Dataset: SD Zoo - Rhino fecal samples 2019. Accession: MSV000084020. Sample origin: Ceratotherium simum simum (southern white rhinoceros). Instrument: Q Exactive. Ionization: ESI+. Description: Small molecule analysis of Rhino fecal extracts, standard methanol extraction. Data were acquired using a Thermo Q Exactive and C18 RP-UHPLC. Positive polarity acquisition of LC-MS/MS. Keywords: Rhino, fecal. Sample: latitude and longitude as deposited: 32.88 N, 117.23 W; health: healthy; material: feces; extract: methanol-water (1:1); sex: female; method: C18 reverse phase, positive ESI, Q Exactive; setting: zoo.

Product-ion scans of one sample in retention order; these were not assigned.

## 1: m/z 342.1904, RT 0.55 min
55.0546 6
70.0654 8
84.0809 7
101.0594 6
146.9397 6
167.0945 14
189.9705 8
200.1026 9
282.1672 6
342.1928 100

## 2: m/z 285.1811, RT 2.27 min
55.0546 4
84.0811 5
101.0597 16
108.0810 6
112.0753 6
114.0913 4
152.0021 4
156.0650 7
168.1021 10
173.1398 5
216.9029 5
233.0906 4
241.2016 5
285.1790 100

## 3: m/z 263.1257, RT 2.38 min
70.0523 6
124.0762 11
194.0061 7
251.1808 8
263.1247 100

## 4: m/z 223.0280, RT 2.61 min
56.9170 19
93.0701 29
95.0488 26
119.9504 23
126.0550 22
159.1173 28
177.0906 31
177.1273 34
183.8471 22
188.0415 33
199.9970 28
205.1220 34
207.1177 25
223.0276 100

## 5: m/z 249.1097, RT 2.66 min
107.0496 5
213.0434 15
231.0538 57
249.1094 100

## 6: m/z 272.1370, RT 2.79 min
60.0150 2
66.9255 3
163.0389 15
272.1370 100

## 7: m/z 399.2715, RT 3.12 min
70.0652 3
130.0860 4
181.0815 3
229.0728 4
295.2702 3
381.2618 5
399.2720 100

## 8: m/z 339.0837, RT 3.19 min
84.0808 1
122.9359 1
153.0523 1
207.0663 1
209.0783 3
251.0317 1
278.0240 1
295.0937 2
320.1857 1
321.1665 3
322.2012 2
339.0839 100

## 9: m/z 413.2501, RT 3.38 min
81.0700 5
84.0808 6
110.9887 5
120.0808 6
133.0650 14
145.9174 5
187.0767 5
202.1107 5
257.2759 5
354.0555 5
413.2549 100

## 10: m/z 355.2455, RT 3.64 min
104.1396 6
125.0959 6
164.0691 6
242.1538 8
355.2458 100

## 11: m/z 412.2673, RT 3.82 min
67.9286 7
86.9101 8
177.0545 11
412.2620 100

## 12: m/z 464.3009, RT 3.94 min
91.8694 8
152.0566 15
158.0462 5
464.2973 100
